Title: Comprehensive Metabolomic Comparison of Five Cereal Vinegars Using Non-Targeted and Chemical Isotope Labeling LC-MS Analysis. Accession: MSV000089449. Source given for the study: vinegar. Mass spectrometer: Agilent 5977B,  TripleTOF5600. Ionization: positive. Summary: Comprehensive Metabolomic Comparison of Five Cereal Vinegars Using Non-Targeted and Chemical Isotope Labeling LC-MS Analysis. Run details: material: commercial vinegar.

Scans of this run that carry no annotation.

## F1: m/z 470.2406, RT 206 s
mz = [91.0560,119.0524,136.0769,144.1034,147.0437,147.0787,151.0764,193.0861,197.1311,210.1127,244.1313,261.1193,261.1431,338.1381];
intensity = [6,6,66,6,7,7,18,40,19,100,33,6,6,5];

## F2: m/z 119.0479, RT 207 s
mz = [54.9494,55.0565,56.0521,56.9681,57.0581,58.0622,59.0528,62.9841,65.0406,67.9407,72.0836,73.0834,77.0416,91.0559];
intensity = [14,100,21,59,14,23,73,14,25,16,88,15,46,78];

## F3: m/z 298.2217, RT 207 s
mz = [73.0485,74.0484,110.0682,167.0129,192.0026,205.0049,208.0282,211.1449,249.9886,266.0173,281.0500,282.0457,282.0644,298.2253];
intensity = [16,11,11,11,19,10,43,25,100,88,12,96,45,28];

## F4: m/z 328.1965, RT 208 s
mz = [70.0677,98.0617,126.0423,139.0851,144.1031,153.0683,167.0858,213.0816,241.1507,268.1653,269.0894,269.1479,311.1753,328.1948];
intensity = [6,9,6,6,16,10,7,11,31,14,5,100,16,98];

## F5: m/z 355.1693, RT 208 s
mz = [73.0460,91.0600,110.9754,116.0673,119.0471,120.0807,131.0002,162.0945,163.0451,165.0707,200.8587,250.9662,266.9954,337.1682];
intensity = [53,21,19,63,16,44,29,37,28,23,21,100,95,20];

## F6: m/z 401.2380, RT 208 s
mz = [70.0678,86.0979,157.1331,217.1173];
intensity = [34,9,13,100];

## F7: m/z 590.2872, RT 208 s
mz = [86.0976,120.0401,144.1012,172.0921,197.1284,243.1284,261.1385,330.1103,330.1777,428.1301,498.2541,506.1877,536.1915,590.2825];
intensity = [5,9,100,41,20,7,39,5,15,6,6,25,20,34];

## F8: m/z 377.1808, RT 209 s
mz = [70.0671,116.0726,120.0826,169.0746,171.0740,172.0769,175.0855,196.0554,196.0651,217.0932,234.1180,245.0907,262.1179,343.1306];
intensity = [20,59,86,32,21,21,28,46,33,100,16,63,55,39];

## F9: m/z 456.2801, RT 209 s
mz = [70.0669,72.0813,141.1038,169.0964,169.1333,171.1505,197.1272,240.1718,268.1654,296.1958,339.2365,367.2273,385.2351,456.2776];
intensity = [55,25,61,100,53,17,29,12,88,21,34,67,21,91];

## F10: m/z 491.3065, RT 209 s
mz = [72.0830,132.0997,144.1017,172.0984,231.1691,261.1408];
intensity = [31,5,13,14,100,5];

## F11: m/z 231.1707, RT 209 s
mz = [55.0573,56.0519,57.0599,72.0822,86.0969,132.1007];
intensity = [66,8,21,100,14,4];

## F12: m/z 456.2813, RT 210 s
mz = [70.0661,72.0822,141.1023,169.0960,169.1360,171.1508,197.1290,250.1572,268.1638,296.1950,339.2352,367.2348,385.2361,456.2759];
intensity = [46,24,58,100,31,17,37,15,91,18,36,75,14,91];
